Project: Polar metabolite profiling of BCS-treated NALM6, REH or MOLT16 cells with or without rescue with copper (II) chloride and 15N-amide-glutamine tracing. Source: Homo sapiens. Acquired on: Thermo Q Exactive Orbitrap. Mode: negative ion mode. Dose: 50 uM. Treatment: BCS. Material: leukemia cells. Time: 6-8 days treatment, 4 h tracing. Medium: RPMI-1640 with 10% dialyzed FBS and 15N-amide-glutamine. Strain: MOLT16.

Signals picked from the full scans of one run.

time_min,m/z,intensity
8.70,155.994,3.8e5
8.70,162.042,3.5e5
8.70,304.068,3.3e5
8.70,74.025,3.0e5
8.70,290.100,2.7e5
8.70,350.976,2.5e5
8.70,367.052,2.2e5
8.70,317.063,1.9e5
8.70,263.089,1.8e5
8.70,309.072,1.6e5
8.70,419.095,1.4e5
8.73,423.090,7.5e5
8.73,123.063,3.9e5
8.73,181.073,2.4e5
8.73,202.037,2.2e5
8.73,110.993,2.0e5
8.73,458.156,1.7e5
8.75,376.089,1.7e5
8.75,242.081,2.2e6
8.75,364.058,2.1e6
8.75,292.073,1.8e6
8.75,141.032,1.6e6
8.75,154.016,1.2e6
8.75,234.063,9.9e5
8.75,305.052,8.8e5
8.75,402.118,8.7e5
8.75,165.033,5.0e5
8.75,325.042,3.1e5
8.75,447.139,2.9e5
8.75,114.021,2.6e5
8.75,167.006,2.1e5
8.75,165.030,2.0e5
8.75,506.982,1.5e5
8.75,598.046,1.4e5
8.77,374.090,3.1e5
8.77,420.128,1.5e5
8.78,353.054,1.6e6
8.78,319.048,1.2e6
8.78,439.149,8.3e5
8.78,179.021,6.3e5
8.78,307.031,5.1e5
8.78,143.037,4.4e5
8.78,318.053,2.9e5
8.78,237.062,2.7e5
8.78,123.022,2.4e5
8.78,324.066,2.2e5
8.78,397.080,1.4e5
8.78,397.111,1.4e5
8.80,375.086,9.6e5
8.80,308.068,9.8e5
8.80,75.009,9.6e5
8.80,336.063,9.4e5
8.80,233.067,6.7e5
8.80,215.057,5.6e5
8.80,195.052,5.1e5
8.80,448.123,4.5e5
8.80,232.066,4.3e5
8.80,352.057,3.2e5
8.80,139.053,3.1e5
8.80,333.045,2.9e5
8.80,152.997,2.8e5
8.80,173.047,2.1e5
8.80,367.100,2.0e5
8.80,122.026,2.0e5
8.80,369.085,1.9e5
8.80,451.091,1.7e5
8.80,405.096,1.6e5
8.80,219.052,1.5e5
8.80,562.954,1.4e5
8.80,568.166,1.4e5
8.82,391.089,3.5e5
8.82,339.092,1.7e5
8.83,197.023,1.9e6
8.83,353.071,6.7e5
8.83,280.029,4.7e5
8.83,155.037,4.5e5
8.83,110.026,3.1e5
8.83,155.001,2.7e5
8.83,295.067,2.2e5
8.83,379.089,1.7e5
8.83,187.074,1.6e5
8.84,422.144,1.6e6
8.85,151.005,9.2e5
8.85,125.026,7.9e5
8.85,187.024,5.6e5
8.85,287.041,4.3e5
8.85,331.089,4.1e5
8.85,373.045,3.0e5
8.85,251.078,2.7e5
8.85,345.068,2.5e5
8.85,91.022,2.5e5
8.85,223.000,2.4e5
8.85,316.117,1.9e5
8.85,355.035,1.7e5
8.85,131.025,1.4e5
8.85,320.053,1.4e5
8.87,664.119,9.1e5
8.87,165.049,1.3e6
8.87,262.057,9.6e5
8.87,357.068,7.5e5
